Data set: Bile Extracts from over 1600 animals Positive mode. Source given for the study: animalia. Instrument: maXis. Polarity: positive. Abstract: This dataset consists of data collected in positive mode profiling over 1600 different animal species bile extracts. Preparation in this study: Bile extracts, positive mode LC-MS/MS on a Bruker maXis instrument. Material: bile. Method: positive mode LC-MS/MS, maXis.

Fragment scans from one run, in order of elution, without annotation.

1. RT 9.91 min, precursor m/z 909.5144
158.9604	10
226.9548	71
294.9342	9
362.9188	35
430.9078	14
685.4244	9
841.3776	14
841.5206	100
842.5268	55
843.5225	21

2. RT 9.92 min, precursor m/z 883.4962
158.9664	26
200.9541	20
226.9513	33
270.9756	13
336.9207	10
815.3957	10
815.5089	100
816.5032	51
817.4283	7
817.5128	24

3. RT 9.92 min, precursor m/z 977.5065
158.9663	15
226.9517	80
362.9253	43
430.9201	31
498.9045	17
685.4469	15
841.5295	100
842.5339	53
843.5254	20
909.7936	11

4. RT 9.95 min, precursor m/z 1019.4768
158.9639	28
200.9544	16
226.9505	100
270.9786	11
362.8988	9
406.9430	15
430.9133	16
815.5098	80
816.5170	22
952.4843	10

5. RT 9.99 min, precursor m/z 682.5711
216.9232	22
218.9149	10
226.9515	18
495.2631	20
551.3123	11
552.3043	9
607.4031	10
614.5449	15
680.5560	24
682.5719	100

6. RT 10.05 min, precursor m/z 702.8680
158.9657	16
200.9557	4
226.9527	100
227.9570	5
228.9518	3
294.9330	4
362.9221	10
383.8726	2
430.9028	7
700.6462	3

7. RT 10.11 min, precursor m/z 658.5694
158.9671	14
200.9568	9
216.9191	9
218.9146	7
226.9518	27
252.8864	5
294.9402	6
484.8187	5
655.5909	5
658.5688	100

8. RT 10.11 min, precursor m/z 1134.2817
158.9595	12
200.9548	7
226.9525	100
294.9346	9
356.0600	9
362.9125	20
422.8681	7
430.9100	21
658.5862	7
1134.2826	45

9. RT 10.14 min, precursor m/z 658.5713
135.0035	4
158.9479	5
200.9503	5
216.9130	5
226.9492	8
593.3043	4
656.5258	3
658.5695	100

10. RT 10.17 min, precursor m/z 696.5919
158.9678	7
200.9523	14
216.9204	7
218.9197	8
226.9525	23
311.2889	5
694.4183	5
694.5325	9
694.5760	16
696.5853	100

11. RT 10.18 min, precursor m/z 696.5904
158.9720	4
190.9287	4
200.9503	4
216.9291	6
218.9238	6
226.9524	17
352.9021	5
694.3682	4
694.5909	8
696.5881	100

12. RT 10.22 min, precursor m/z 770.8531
158.9671	20
226.8896	6
226.9529	100
227.9543	5
228.9491	5
294.9394	11
362.9143	10
430.9241	7
741.6239	3
768.7537	4
